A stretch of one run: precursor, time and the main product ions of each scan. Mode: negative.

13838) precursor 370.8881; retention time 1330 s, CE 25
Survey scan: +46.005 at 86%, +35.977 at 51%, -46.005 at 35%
1) 166.9237 100
2) 174.9561 71
3) 217.8861 15
4) 234.9169 35
5) 281.8474 13
6) 302.8423 25
7) 307.3600 15

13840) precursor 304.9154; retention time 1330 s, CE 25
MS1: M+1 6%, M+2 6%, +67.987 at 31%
1) 146.9608 17
2) 174.9560 100
3) 304.9155 4

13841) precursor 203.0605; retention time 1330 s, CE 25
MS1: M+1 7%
1) 114.9382 4
2) 118.9657 9
3) 146.9613 3
4) 156.9987 5
5) 158.9977 4
6) 161.0130 100
7) 201.0457 2
8) 203.0603 26

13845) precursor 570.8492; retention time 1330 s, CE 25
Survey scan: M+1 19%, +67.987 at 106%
1) 128.8384 3
2) 151.0835 3
3) 174.9559 30
4) 213.7920 7
5) 304.9149 100
6) 304.9541 6
7) 366.8973 6
8) 434.8763 35
9) 434.9691 3

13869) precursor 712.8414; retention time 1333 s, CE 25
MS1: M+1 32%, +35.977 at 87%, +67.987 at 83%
1) 102.9562 8
2) 112.9849 19
3) 174.9563 24
4) 304.9152 100
5) 372.9056 21
6) 440.8318 22
7) 508.8187 18

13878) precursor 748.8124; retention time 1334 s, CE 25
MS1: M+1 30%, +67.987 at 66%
1) 102.9562 18
2) 107.9614 16
3) 112.9851 42
4) 174.9563 26
5) 278.9158 25
6) 408.8755 100
7) 476.8609 80
8) 519.3603 16

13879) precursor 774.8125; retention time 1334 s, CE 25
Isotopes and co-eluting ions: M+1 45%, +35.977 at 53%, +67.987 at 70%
1) 82.0507 16
2) 112.9848 52
3) 174.9561 29
4) 245.1433 15
5) 290.3042 16
6) 304.9156 84
7) 434.8762 100
8) 570.7889 19
9) 762.6810 15

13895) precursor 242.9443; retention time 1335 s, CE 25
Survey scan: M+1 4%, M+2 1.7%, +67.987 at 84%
1) 146.9608 26
2) 174.9559 100

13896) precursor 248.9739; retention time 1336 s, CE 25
1) 112.9849 84
2) 152.9170 2
3) 180.9113 100
4) 180.9706 3
5) 198.9222 8
6) 220.9062 3
7) 248.9741 85

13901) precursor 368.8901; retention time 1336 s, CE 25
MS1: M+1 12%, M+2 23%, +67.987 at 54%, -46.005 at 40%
1) 88.1145 4
2) 136.9325 5
3) 164.9269 100
4) 174.9560 47
5) 201.0836 4
6) 232.9165 37
7) 259.2444 4
8) 268.3210 4
9) 300.8448 22
10) 300.9070 5

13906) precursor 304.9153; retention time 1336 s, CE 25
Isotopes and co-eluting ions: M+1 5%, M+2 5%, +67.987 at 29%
1) 146.9608 16
2) 174.9559 100
3) 304.9154 4

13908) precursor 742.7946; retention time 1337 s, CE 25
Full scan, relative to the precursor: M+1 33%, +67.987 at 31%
1) 82.9676 30
2) 102.9558 45
3) 112.9849 100
4) 174.9569 52
5) 337.9125 38
6) 470.8358 36
7) 538.8337 93

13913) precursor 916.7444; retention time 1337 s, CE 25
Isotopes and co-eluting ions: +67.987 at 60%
1) 112.9851 59
2) 113.0239 26
3) 186.9068 31
4) 213.8776 100
5) 304.9130 47
6) 372.9033 34
7) 395.6854 28
8) 428.1857 29
9) 472.3846 35
10) 576.8061 52

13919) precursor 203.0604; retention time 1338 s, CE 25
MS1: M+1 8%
1) 114.9379 5
2) 118.9658 9
3) 156.9988 5
4) 158.9965 5
5) 161.0130 100
6) 201.0451 2
7) 203.0603 26

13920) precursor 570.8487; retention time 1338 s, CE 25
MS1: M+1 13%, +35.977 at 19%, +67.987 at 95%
1) 112.9852 5
2) 174.9561 29
3) 214.0962 7
4) 214.1178 7
5) 278.9151 4
6) 301.9495 4
7) 304.9153 100
8) 310.8684 3
9) 366.8972 7
10) 434.8731 29

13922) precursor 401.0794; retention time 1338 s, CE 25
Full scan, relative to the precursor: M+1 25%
1) 112.9850 69
2) 174.9558 29
3) 180.9737 18
4) 248.9002 73
5) 264.8759 21
6) 264.9387 45
7) 313.1006 42
8) 331.1100 100
9) 333.0045 33
10) 357.0891 75

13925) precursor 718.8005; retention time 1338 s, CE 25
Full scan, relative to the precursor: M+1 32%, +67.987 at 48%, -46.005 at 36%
1) 112.9850 69
2) 174.9559 65
3) 214.7922 57
4) 242.9453 81
5) 304.9166 54
6) 310.8754 30
7) 310.9337 24
8) 378.8617 88
9) 446.8490 100
10) 514.8374 55

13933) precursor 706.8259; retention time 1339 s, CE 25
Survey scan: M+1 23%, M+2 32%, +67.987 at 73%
1) 112.9850 18
2) 174.9557 21
3) 192.8353 7
4) 216.8921 7
5) 251.7440 8
6) 288.9376 8
7) 304.9151 100
8) 434.8747 87
9) 464.0084 9
10) 551.2966 8

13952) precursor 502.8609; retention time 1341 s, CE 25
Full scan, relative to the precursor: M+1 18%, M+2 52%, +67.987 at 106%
1) 174.9560 43
2) 216.0600 5
3) 253.0412 3
4) 304.9151 100
5) 328.7571 3
6) 366.8983 5
7) 434.8742 14

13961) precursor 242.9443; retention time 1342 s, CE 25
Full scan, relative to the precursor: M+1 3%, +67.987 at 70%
1) 146.9608 24
2) 174.9559 100

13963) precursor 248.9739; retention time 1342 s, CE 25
1) 112.9849 77
2) 152.9173 3
3) 180.9111 88
4) 180.9735 3
5) 198.9227 7
6) 220.9071 3
7) 248.9740 100

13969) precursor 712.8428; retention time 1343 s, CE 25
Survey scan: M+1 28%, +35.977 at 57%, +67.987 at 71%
1) 112.9851 15
2) 174.9558 17
3) 215.0869 11
4) 263.2041 5
5) 304.9153 100
6) 311.1342 6
7) 337.6937 5
8) 372.9046 12
9) 440.8315 16
10) 508.8201 15

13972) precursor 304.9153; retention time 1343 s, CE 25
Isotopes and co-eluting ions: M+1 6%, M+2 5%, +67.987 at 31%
1) 146.9608 16
2) 174.9560 100
3) 304.9151 3

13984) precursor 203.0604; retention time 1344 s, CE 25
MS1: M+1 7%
1) 114.9381 5
2) 118.9657 9
3) 146.9608 2
4) 156.9987 5
5) 158.9968 5
6) 161.0130 100
7) 175.0650 2
8) 201.0451 3
9) 203.0605 24

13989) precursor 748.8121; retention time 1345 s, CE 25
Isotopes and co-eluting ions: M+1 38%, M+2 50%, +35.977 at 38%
1) 112.9851 42
2) 174.9570 26
3) 215.2757 28
4) 278.9167 29
5) 304.9154 16
6) 403.1911 17
7) 408.8724 100
8) 476.8627 56
9) 534.8206 16
10) 554.2273 17

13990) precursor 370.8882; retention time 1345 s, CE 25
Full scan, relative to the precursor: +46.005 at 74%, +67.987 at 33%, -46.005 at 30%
1) 132.9340 13
2) 166.9242 100
3) 174.9559 38
4) 234.9155 23
5) 234.9425 18

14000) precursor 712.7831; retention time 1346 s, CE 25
1) 112.9848 26
2) 174.9565 20
3) 207.0624 6
4) 213.8339 19
5) 292.8812 6
6) 304.9155 100
7) 372.9024 20
8) 440.8337 17
9) 508.8207 13
10) 552.3089 7

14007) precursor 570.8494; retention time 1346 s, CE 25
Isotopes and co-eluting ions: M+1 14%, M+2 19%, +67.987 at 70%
1) 112.9850 3
2) 174.9561 34
3) 256.8954 2
4) 275.2799 2
5) 304.9151 100
6) 304.9542 5
7) 360.8436 3
8) 366.8956 4
9) 434.8738 39
10) 510.1944 3

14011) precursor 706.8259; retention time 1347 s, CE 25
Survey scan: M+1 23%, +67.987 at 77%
1) 112.9851 19
2) 174.9560 26
3) 269.7470 7
4) 304.9147 97
5) 402.9905 8
6) 434.8739 100
7) 440.8306 10
8) 502.8651 16
9) 570.7902 7
10) 618.7686 7

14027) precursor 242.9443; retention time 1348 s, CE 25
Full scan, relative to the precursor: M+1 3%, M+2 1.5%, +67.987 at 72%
1) 146.9608 26
2) 174.9559 100

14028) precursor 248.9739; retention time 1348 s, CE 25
1) 112.9850 87
2) 136.9318 2
3) 152.9168 3
4) 180.9109 83
5) 180.9738 2
6) 198.9218 7
7) 220.9078 2
8) 248.9740 100

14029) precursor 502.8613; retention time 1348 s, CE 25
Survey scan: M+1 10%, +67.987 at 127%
1) 95.9768 2
2) 112.9850 3
3) 174.9561 55
4) 298.8828 4
5) 304.9149 100
6) 332.6576 3
7) 366.8958 7
8) 434.8740 17

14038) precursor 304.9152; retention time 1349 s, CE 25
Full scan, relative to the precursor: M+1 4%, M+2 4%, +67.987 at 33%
1) 146.9609 16
2) 174.9560 100
3) 304.9152 3

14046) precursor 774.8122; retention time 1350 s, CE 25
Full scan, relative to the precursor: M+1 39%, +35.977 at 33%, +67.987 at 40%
1) 112.9852 38
2) 174.9554 26
3) 272.6991 12
4) 301.9417 16
5) 304.9156 83
6) 304.9485 14
7) 379.4174 12
8) 434.8728 100

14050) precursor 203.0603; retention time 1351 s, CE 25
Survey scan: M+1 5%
1) 114.9380 5
2) 118.9655 10
3) 156.9991 5
4) 158.9976 4
5) 161.0130 100
6) 201.0451 2
7) 203.0603 25

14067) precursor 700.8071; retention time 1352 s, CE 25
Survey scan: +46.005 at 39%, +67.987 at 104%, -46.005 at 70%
1) 112.9852 37
2) 170.0615 12
3) 174.9558 25
4) 294.9138 12
5) 304.9159 100
6) 338.1823 12
7) 426.1222 13
8) 434.8745 52
9) 496.8557 12
10) 564.8363 26

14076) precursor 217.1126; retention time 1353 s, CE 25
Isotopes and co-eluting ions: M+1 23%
1) 96.9594 49
2) 127.8700 16
3) 133.0181 16
4) 146.9609 33
5) 148.9495 22
6) 148.9578 17
7) 159.8601 17
8) 170.8828 32
9) 175.0651 100
10) 217.1128 21

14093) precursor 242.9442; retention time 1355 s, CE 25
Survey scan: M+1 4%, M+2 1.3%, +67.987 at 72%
1) 146.9608 25
2) 174.9559 100

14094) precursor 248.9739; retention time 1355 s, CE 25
1) 112.9849 90
2) 136.9319 2
3) 152.9175 2
4) 180.9107 80
5) 180.9735 2
6) 198.9225 8
7) 220.9086 2
8) 248.9741 100

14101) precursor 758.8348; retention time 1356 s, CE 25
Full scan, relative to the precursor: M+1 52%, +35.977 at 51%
1) 112.9848 77
2) 174.9558 41
3) 294.8873 35
4) 304.9159 100
5) 418.8990 43
6) 554.8141 38

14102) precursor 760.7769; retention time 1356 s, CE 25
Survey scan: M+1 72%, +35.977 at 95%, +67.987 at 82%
1) 112.9853 100
2) 186.2369 42
3) 212.9076 42
4) 217.8901 42
5) 500.2485 44
6) 587.4146 41
7) 747.8199 42

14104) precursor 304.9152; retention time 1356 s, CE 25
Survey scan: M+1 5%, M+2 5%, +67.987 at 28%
1) 146.9608 16
2) 174.9559 100
3) 304.9148 4

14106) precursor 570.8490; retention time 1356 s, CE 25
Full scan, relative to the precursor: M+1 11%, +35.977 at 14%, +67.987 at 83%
1) 112.9850 4
2) 120.0208 3
3) 174.9558 30
4) 230.2730 3
5) 264.1553 3
6) 278.9165 3
7) 288.8514 2
8) 304.9151 100
9) 366.8998 3
10) 434.8738 34

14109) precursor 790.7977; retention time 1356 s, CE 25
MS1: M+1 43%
1) 84.1028 39
2) 109.9767 40
3) 112.9849 89
4) 174.9565 61
5) 214.9776 41
6) 214.9980 75
7) 304.9143 100
8) 434.8747 48
9) 450.8681 57

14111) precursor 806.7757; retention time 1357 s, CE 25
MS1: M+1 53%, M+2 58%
1) 87.0681 44
2) 112.9850 100
3) 652.5741 52
4) 674.1769 56
5) 695.6840 48

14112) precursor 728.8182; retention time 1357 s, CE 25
1) 96.9119 18
2) 102.9564 32
3) 112.9766 19
4) 112.9851 70
5) 174.9558 39
6) 213.7505 45
7) 304.9159 100
8) 372.9018 21
9) 388.8923 32
10) 524.7872 31

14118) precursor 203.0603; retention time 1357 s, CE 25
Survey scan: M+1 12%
1) 114.9383 5
2) 118.9656 9
3) 156.9989 5
4) 158.9975 5
5) 161.0130 100
6) 203.0604 26

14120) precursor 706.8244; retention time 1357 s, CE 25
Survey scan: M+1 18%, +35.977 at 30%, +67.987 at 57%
1) 102.9558 11
2) 112.9848 24
3) 129.9750 7
4) 174.9560 27
5) 304.9150 100
6) 434.8723 89
7) 502.8671 8

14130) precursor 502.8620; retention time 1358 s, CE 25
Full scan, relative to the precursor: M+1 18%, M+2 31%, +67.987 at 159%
1) 135.0441 3
2) 174.9557 43
3) 245.7647 2
4) 292.2697 2
5) 301.9085 4
6) 304.9148 100
7) 366.8982 3
8) 434.8747 14
9) 442.9443 2

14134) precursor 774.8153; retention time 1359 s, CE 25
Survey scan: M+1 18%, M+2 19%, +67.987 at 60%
1) 102.9557 17
2) 112.9850 28
3) 174.9566 27
4) 192.8258 11
5) 304.9158 78
6) 396.3672 12
7) 434.8742 100
8) 501.1445 14
9) 502.8668 22
10) 651.3672 13

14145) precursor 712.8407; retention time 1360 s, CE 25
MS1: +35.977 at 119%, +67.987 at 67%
1) 112.9852 18
2) 174.9566 22
3) 214.2362 11
4) 304.9151 100
5) 369.8875 7
6) 372.9055 15
7) 440.8307 13
8) 440.8943 10
9) 508.8186 14
10) 576.8137 7

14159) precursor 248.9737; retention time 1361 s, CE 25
1) 112.9850 76
2) 152.9169 2
3) 180.9108 64
4) 180.9726 3
5) 198.9224 5
6) 220.9094 2
7) 248.9740 100

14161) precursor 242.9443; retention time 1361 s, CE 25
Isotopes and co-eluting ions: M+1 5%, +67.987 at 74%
1) 146.9608 25
2) 174.9559 100

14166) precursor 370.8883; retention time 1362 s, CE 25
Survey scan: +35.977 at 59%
1) 114.8940 14
2) 166.9240 100
3) 174.9564 55
4) 234.9142 27
5) 302.8405 19
6) 302.9008 16

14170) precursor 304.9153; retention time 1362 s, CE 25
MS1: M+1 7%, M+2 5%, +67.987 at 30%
1) 146.9608 17
2) 174.9560 100
3) 304.9150 4

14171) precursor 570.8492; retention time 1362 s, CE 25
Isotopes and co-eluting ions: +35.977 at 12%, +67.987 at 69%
1) 100.0990 2
2) 131.9726 2
3) 174.9562 27
4) 204.8989 2
5) 235.1241 2
6) 304.9153 100
7) 366.9010 4
8) 434.8743 37
9) 439.2520 2
10) 537.4955 2

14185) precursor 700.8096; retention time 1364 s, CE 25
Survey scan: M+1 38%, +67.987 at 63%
1) 102.9560 16
2) 112.9849 31
3) 174.9561 43
4) 304.9140 100
5) 336.2276 13
6) 405.3645 15
7) 419.4983 21
8) 434.8749 73
9) 500.5229 15
10) 564.8333 29

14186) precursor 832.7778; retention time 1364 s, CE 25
1) 112.9849 84
2) 250.8601 50
3) 301.9506 100
4) 697.9142 58

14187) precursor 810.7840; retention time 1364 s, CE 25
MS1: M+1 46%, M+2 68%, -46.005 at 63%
1) 100.0530 27
2) 112.9852 65
3) 174.9566 27
4) 304.9164 32
5) 307.8838 28
6) 408.8781 47
7) 538.8328 100
8) 643.6346 27
9) 682.7106 25

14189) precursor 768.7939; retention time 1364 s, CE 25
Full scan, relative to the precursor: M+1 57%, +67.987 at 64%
1) 112.9849 50
2) 174.9559 36
3) 200.9827 17
4) 220.1366 15
5) 301.9048 31
6) 304.9154 100
7) 316.0616 19
8) 434.8745 45
9) 496.8533 20
10) 564.8381 39

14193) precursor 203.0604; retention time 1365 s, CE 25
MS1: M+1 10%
1) 114.9379 5
2) 118.9658 10
3) 156.9989 4
4) 158.9971 4
5) 161.0129 100
6) 175.0648 3
7) 201.0448 3
8) 203.0603 23

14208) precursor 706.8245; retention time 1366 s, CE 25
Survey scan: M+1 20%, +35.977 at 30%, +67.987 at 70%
1) 102.9562 14
2) 112.9850 23
3) 174.9557 26
4) 304.9150 100
5) 310.7941 6
6) 434.8736 85
7) 502.3242 6

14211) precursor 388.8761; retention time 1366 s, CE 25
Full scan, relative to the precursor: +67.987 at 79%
1) 174.9562 100
2) 184.9508 8
3) 210.8559 7
4) 213.8794 24
5) 252.9119 25
6) 276.8984 12
7) 301.9482 9
8) 343.4082 7

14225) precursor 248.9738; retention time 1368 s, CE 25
1) 112.9849 81
2) 152.9169 2
3) 180.9104 61
4) 180.9731 2
5) 198.9213 5
6) 220.9079 3
7) 248.9740 100

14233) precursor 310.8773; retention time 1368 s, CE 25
1) 146.9609 2
2) 174.9559 100
3) 242.9442 15
4) 282.8777 7
5) 310.8731 12

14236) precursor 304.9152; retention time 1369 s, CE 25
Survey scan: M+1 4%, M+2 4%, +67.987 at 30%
1) 146.9608 17
2) 174.9559 100
3) 304.9151 4

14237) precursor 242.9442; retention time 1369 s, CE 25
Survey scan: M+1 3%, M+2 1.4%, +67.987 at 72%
1) 146.9608 26
2) 174.9559 100

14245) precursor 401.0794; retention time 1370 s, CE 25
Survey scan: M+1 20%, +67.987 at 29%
1) 106.9108 15
2) 112.9850 70
3) 174.9565 27
4) 248.9043 56
5) 264.8772 17
6) 264.9365 39
7) 313.1005 43
8) 331.1102 100
9) 333.0041 23
10) 357.0903 54

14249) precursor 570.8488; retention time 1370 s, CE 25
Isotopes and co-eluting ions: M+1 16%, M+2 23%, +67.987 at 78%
1) 112.9851 4
2) 174.9559 36
3) 213.9225 5
4) 213.9444 4
5) 254.1538 3
6) 304.9153 100
7) 310.8748 3
8) 312.3808 3
9) 366.8958 6
10) 434.8737 38

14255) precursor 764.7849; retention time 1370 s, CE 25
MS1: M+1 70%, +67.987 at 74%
1) 112.9852 100
2) 187.0028 29
3) 214.0540 93
4) 278.9151 51
5) 288.9370 51
6) 294.8851 47
7) 304.9183 40
8) 408.8752 62
9) 424.8537 34
10) 446.4370 32

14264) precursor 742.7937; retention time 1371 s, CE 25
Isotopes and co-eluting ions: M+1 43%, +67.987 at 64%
1) 112.9848 88
2) 174.9554 26
3) 206.2438 28
4) 278.9179 39
5) 304.9133 42
6) 322.0278 24
7) 390.6702 24
8) 408.8739 66
9) 538.8304 100
10) 548.1735 28

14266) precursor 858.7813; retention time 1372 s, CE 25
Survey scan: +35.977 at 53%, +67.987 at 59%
1) 112.9852 100
2) 143.0343 37
3) 304.9185 82
4) 410.4836 41
5) 485.4178 39
6) 836.8238 52

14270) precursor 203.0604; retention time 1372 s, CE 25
1) 114.9380 5
2) 118.9656 8
3) 146.9611 2
4) 156.9992 5
5) 158.9973 5
6) 161.0130 100
7) 175.0653 3
8) 201.0450 3
9) 203.0604 25

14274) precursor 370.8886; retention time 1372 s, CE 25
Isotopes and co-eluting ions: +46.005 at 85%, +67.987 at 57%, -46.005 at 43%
1) 106.8872 12
2) 166.9236 100
3) 174.9556 64
4) 232.9263 12
5) 234.9155 33
6) 234.9416 12
7) 302.8420 21
8) 339.3549 13

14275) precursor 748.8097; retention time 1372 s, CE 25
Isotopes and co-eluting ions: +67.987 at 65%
1) 103.0495 14
2) 112.9853 32
3) 174.9559 23
4) 269.1604 15
5) 278.9141 31
6) 325.3214 15
7) 368.9374 14
8) 408.8749 100
9) 476.8635 59
10) 539.9833 16

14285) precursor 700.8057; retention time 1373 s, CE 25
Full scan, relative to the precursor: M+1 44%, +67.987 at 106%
1) 112.9852 37
2) 174.9563 42
3) 214.7941 25
4) 214.8166 27
5) 242.7621 13
6) 304.9156 100
7) 434.8756 63
8) 526.0962 14
9) 564.8336 30

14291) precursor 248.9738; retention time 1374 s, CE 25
1) 112.9849 87
2) 136.9319 2
3) 152.9174 2
4) 180.9103 59
5) 180.9735 2
6) 198.9216 4
7) 248.9740 100

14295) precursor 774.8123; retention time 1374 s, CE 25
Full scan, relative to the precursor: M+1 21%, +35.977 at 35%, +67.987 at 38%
1) 102.9563 14
2) 112.9852 40
3) 174.9556 30
4) 304.9139 86
5) 434.8755 100
6) 462.4572 12
7) 558.7209 17
8) 561.8824 17

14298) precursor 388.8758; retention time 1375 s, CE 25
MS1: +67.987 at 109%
1) 120.9733 6
2) 146.9614 8
3) 174.9562 100
4) 252.9118 21

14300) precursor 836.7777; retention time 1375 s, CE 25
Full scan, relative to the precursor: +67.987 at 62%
1) 76.0808 39
2) 112.9847 89
3) 304.9158 100
4) 309.2064 38
5) 434.8730 67

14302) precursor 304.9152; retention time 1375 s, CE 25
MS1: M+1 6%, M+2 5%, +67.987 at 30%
1) 146.9608 17
2) 174.9559 100
3) 304.9150 4

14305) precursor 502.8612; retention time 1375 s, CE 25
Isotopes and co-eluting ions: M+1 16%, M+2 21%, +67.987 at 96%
1) 146.9605 2
2) 174.9559 45
3) 217.7485 2
4) 269.2426 2
5) 278.9143 3
6) 304.9152 100
7) 304.9544 5
8) 366.8996 5
9) 434.8751 10
10) 489.9475 3

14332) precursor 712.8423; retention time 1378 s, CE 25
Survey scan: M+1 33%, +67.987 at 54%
1) 102.9558 5
2) 112.9851 16
3) 133.8947 6
4) 174.9566 16
5) 213.9288 5
6) 304.9149 100
7) 372.9036 12
8) 440.8325 15
9) 440.8952 8
10) 508.8218 11

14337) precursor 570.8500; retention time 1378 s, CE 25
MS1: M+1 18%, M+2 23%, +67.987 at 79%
1) 153.8402 2
2) 174.9562 37
3) 209.8874 3
4) 304.9152 100
5) 366.8955 4
6) 434.8736 34

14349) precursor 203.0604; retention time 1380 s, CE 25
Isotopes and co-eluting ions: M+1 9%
1) 114.9382 6
2) 118.9656 9
3) 156.9989 5
4) 158.9978 4
5) 161.0130 100
6) 201.0454 3
7) 203.0606 26

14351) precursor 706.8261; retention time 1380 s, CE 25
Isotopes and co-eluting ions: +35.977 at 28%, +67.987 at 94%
1) 102.9558 9
2) 112.9856 21
3) 174.9565 26
4) 214.2212 19
5) 304.9147 100
6) 350.1651 8
7) 434.8747 93
8) 469.7785 8
9) 490.4730 7
10) 502.8680 8

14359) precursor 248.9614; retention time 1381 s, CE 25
1) 112.9850 100
2) 136.9316 3
3) 180.9100 61
4) 180.9729 3
5) 198.9214 4
6) 220.9094 2

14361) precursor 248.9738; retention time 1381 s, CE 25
1) 112.9850 90
2) 180.9102 52
3) 180.9731 3
4) 198.9218 5
5) 220.9091 2
6) 248.9740 100

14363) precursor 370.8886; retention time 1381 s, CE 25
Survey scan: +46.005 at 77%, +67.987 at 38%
1) 118.8925 12
2) 166.9238 100
3) 174.9556 68
4) 234.9132 27
5) 234.9427 14
6) 271.0825 11

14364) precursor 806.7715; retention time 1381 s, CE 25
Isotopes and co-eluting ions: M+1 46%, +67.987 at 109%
1) 112.9849 88
2) 129.9761 58
3) 181.0974 41
4) 214.9608 100
5) 214.9822 59
6) 497.1762 41
7) 499.7800 45
8) 534.8214 56

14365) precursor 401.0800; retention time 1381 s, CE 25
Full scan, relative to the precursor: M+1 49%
1) 112.9848 100
2) 124.9659 17
3) 174.9563 24
4) 248.9009 44
5) 264.8747 41
6) 264.9384 64
7) 307.0231 22
8) 313.0988 46
9) 331.1102 91
10) 357.0894 79

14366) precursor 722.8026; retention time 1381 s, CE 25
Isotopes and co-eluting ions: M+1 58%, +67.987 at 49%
1) 112.9849 44
2) 174.9556 22
3) 217.8971 23
4) 304.9136 100
5) 350.4263 17
6) 382.8731 31
7) 428.3723 24
8) 434.8713 17
9) 450.8617 30
10) 563.6698 20

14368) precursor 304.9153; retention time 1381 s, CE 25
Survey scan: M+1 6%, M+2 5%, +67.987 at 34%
1) 146.9608 17
2) 174.9559 100
3) 304.9149 4

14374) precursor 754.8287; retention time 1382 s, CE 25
1) 102.9565 30
2) 112.9849 67
3) 174.9555 49
4) 215.0894 63
5) 272.9601 27
6) 278.9157 100
7) 346.9052 65
8) 414.8922 65
9) 482.8195 38
10) 557.0311 30

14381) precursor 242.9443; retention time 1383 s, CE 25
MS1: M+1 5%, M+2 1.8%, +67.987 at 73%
1) 146.9608 26
2) 174.9559 100

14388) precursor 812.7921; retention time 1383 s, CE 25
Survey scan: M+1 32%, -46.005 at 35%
1) 112.9848 100
2) 160.1086 60
3) 217.9003 59
4) 247.0519 52
5) 526.6696 55
6) 540.8395 92
7) 733.5432 52

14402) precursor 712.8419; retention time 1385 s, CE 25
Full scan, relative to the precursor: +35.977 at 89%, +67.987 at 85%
1) 85.0354 6
2) 112.9848 19
3) 130.9696 6
4) 174.9561 27
5) 301.9454 10
6) 304.9160 100
7) 372.9049 15
8) 398.9070 6
9) 440.8318 18
10) 508.8159 15

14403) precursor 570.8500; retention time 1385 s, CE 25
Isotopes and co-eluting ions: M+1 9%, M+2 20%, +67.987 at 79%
1) 162.0459 2
2) 174.9561 32
3) 304.9151 100
4) 329.1845 3
5) 366.9000 5
6) 434.8754 37

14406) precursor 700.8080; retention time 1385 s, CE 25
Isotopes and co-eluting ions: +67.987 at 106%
1) 108.8439 12
2) 112.9848 47
3) 150.9523 12
4) 174.9556 39
5) 304.9148 100
6) 434.8732 48
7) 482.0135 14
8) 496.8500 16
9) 564.8349 29
10) 618.9664 15

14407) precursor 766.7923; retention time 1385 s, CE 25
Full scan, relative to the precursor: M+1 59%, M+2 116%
1) 112.9853 100
2) 215.7475 68
3) 308.0667 45
4) 410.8840 39
5) 567.5615 42

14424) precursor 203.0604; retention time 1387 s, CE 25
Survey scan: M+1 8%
1) 114.9379 7
2) 118.9655 11
3) 146.9605 2
4) 156.9992 4
5) 158.9974 4
6) 161.0130 100
7) 175.0648 2
8) 201.0447 2
9) 203.0603 21

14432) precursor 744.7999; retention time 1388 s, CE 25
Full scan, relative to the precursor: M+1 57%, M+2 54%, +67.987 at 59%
1) 112.9850 100
2) 174.9554 49
3) 184.8490 28
4) 281.2523 27
5) 404.8658 48
6) 472.8526 60
7) 641.0673 30

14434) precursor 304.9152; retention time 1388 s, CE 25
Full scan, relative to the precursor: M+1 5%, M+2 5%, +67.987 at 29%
1) 146.9608 17
2) 174.9559 100
3) 304.9149 3

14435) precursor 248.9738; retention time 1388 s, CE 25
1) 112.9850 98
2) 136.9317 2
3) 180.9100 54
4) 180.9728 3
5) 198.9221 5
6) 248.9741 100

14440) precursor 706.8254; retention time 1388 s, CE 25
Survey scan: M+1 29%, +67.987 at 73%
1) 97.8828 6
2) 112.9853 25
3) 174.9562 31
4) 229.2784 7
5) 234.2083 7
6) 250.9537 6
7) 290.2426 7
8) 304.9153 100
9) 434.8752 94
10) 675.4760 7

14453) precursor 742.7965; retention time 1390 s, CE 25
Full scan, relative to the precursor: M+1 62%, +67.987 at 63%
1) 112.9849 99
2) 138.9682 27
3) 174.9558 38
4) 177.0163 22
5) 278.9157 51
6) 304.9155 24
7) 408.8730 33
8) 538.8345 100
9) 549.3649 26

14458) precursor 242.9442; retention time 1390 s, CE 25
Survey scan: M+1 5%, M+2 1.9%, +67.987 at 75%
1) 146.9608 27
2) 174.9559 100

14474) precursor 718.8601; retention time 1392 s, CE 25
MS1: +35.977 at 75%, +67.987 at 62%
1) 112.9852 100
2) 174.9557 72
3) 210.2399 35
4) 242.9445 86
5) 301.9041 57
6) 304.9155 52
7) 310.9334 82
8) 378.8642 54
9) 446.8489 83
10) 514.8383 38

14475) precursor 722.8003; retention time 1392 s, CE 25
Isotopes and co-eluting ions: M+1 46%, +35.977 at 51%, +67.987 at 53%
1) 112.9850 70
2) 174.9566 25
3) 210.1098 20
4) 259.0750 21
5) 304.9145 100
6) 382.8735 38
7) 434.8786 37
8) 450.8557 43

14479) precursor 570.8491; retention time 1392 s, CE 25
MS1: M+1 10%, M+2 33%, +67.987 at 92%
1) 75.0031 2
2) 174.9561 34
3) 214.8441 6
4) 259.2584 3
5) 272.1455 3
6) 304.9151 100
7) 366.8436 3
8) 366.8979 4
9) 434.8737 35

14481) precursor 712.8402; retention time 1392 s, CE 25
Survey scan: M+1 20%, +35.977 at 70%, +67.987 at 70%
1) 112.9849 13
2) 174.9558 14
3) 213.9825 18
4) 237.7778 5
5) 304.9152 100
6) 372.9048 18
7) 440.8292 18
8) 440.8925 7
9) 508.8214 15

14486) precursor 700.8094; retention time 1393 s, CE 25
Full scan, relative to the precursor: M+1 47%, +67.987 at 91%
1) 102.9558 19
2) 110.9643 14
3) 112.9850 52
4) 174.9557 37
5) 304.9157 100
6) 434.8719 49
7) 564.8345 21
8) 682.6901 15

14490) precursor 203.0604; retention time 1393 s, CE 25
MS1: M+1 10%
1) 114.9379 6
2) 118.9655 9
3) 156.9989 5
4) 158.9975 5
5) 161.0130 100
6) 175.0645 3
7) 203.0604 24

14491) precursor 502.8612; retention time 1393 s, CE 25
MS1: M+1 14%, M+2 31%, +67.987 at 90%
1) 133.9591 3
2) 134.8210 2
3) 139.0554 2
4) 174.9558 49
5) 229.7537 3
6) 304.9150 100
7) 304.9543 6
8) 315.3135 3
9) 366.9000 3
10) 434.8741 14

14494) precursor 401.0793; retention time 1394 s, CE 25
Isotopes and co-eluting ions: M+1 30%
1) 112.9849 95
2) 174.9557 39
3) 180.9742 24
4) 216.1913 20
5) 248.9040 48
6) 264.8765 17
7) 264.9381 39
8) 313.1010 48
9) 331.1114 100
10) 357.0901 77

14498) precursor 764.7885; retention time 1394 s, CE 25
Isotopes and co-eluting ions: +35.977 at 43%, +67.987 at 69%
1) 112.9852 100
2) 174.9564 44
3) 217.8896 53
4) 278.9137 56
5) 304.9122 66
6) 356.9305 42
7) 359.2799 46
8) 434.8715 55
9) 476.8602 60
10) 492.8377 62

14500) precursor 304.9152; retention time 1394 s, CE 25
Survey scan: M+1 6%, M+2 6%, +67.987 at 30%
1) 146.9608 16
2) 174.9559 100
3) 304.9151 4

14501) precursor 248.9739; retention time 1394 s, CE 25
1) 112.9850 88
2) 152.9169 2
3) 180.9127 43
4) 180.9738 3
5) 198.9211 4
6) 220.9096 2
7) 248.9740 100

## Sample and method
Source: Homo sapiens
Instrument: ABI Sciex 6600 TripleTOF
Strain: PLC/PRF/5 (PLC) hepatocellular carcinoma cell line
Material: Cultured cells
Genotype: circLARP2 knockout
Sample: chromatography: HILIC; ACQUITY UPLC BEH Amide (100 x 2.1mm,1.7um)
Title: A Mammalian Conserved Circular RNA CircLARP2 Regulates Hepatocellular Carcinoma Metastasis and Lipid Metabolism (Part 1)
